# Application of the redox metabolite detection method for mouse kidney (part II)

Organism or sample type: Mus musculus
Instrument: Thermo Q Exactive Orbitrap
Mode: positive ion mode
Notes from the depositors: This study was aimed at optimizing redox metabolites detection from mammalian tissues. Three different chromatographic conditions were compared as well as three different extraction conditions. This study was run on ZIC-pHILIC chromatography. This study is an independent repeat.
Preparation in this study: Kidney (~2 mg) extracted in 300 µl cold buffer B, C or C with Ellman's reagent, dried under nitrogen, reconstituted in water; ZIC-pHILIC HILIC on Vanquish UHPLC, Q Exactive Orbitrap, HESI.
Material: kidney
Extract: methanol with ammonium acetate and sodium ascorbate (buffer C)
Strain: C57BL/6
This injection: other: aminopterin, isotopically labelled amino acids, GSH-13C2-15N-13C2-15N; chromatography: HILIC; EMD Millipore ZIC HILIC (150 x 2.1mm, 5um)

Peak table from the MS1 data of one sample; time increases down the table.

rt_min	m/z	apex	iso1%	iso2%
4.49	311.037	4.1e5	-	-
4.49	424.110	3.3e5	22	-
4.49	240.134	1.4e5	-	-
4.49	392.288	1.3e5	-	-
4.49	309.131	9.7e4	-	-
4.49	307.114	8.5e4	-	-
4.49	398.124	8.5e4	-	-
4.49	830.566	8.1e4	-	-
4.51	137.059	1.0e6	-	-
4.51	202.180	6.0e5	-	-
4.51	262.085	1.6e5	-	-
4.51	231.041	9.3e4	-	-
4.51	217.191	7.4e4	-	-
4.54	119.035	2.5e5	-	-
4.54	360.213	1.3e5	-	-
4.54	208.191	9.1e4	-	-
4.54	169.122	8.9e4	-	-
4.54	380.241	8.5e4	-	-
4.54	322.295	8.2e4	-	-
4.56	136.067	2.8e5	-	-
4.56	297.181	2.5e5	-	-
4.56	136.105	1.5e5	-	-
4.56	219.043	7.5e4	-	-
4.59	209.059	6.0e5	-	-
4.59	199.071	3.1e5	-	-
4.59	209.154	1.3e5	-	-
4.59	249.120	1.3e5	-	-
4.59	381.132	1.0e5	-	-
4.61	173.092	6.6e5	-	-
4.61	250.038	3.8e5	-	-
4.61	336.075	2.4e5	-	-
4.61	215.139	1.3e5	-	-
4.61	412.164	1.3e5	-	-
4.61	114.070	9.7e4	-	-
4.64	247.055	2.3e5	-	-
4.64	139.042	1.2e5	-	-
4.64	402.114	1.1e5	-	-
4.64	416.373	8.9e4	-	-
4.64	210.134	7.3e4	-	-
4.66	194.048	2.3e5	-	-
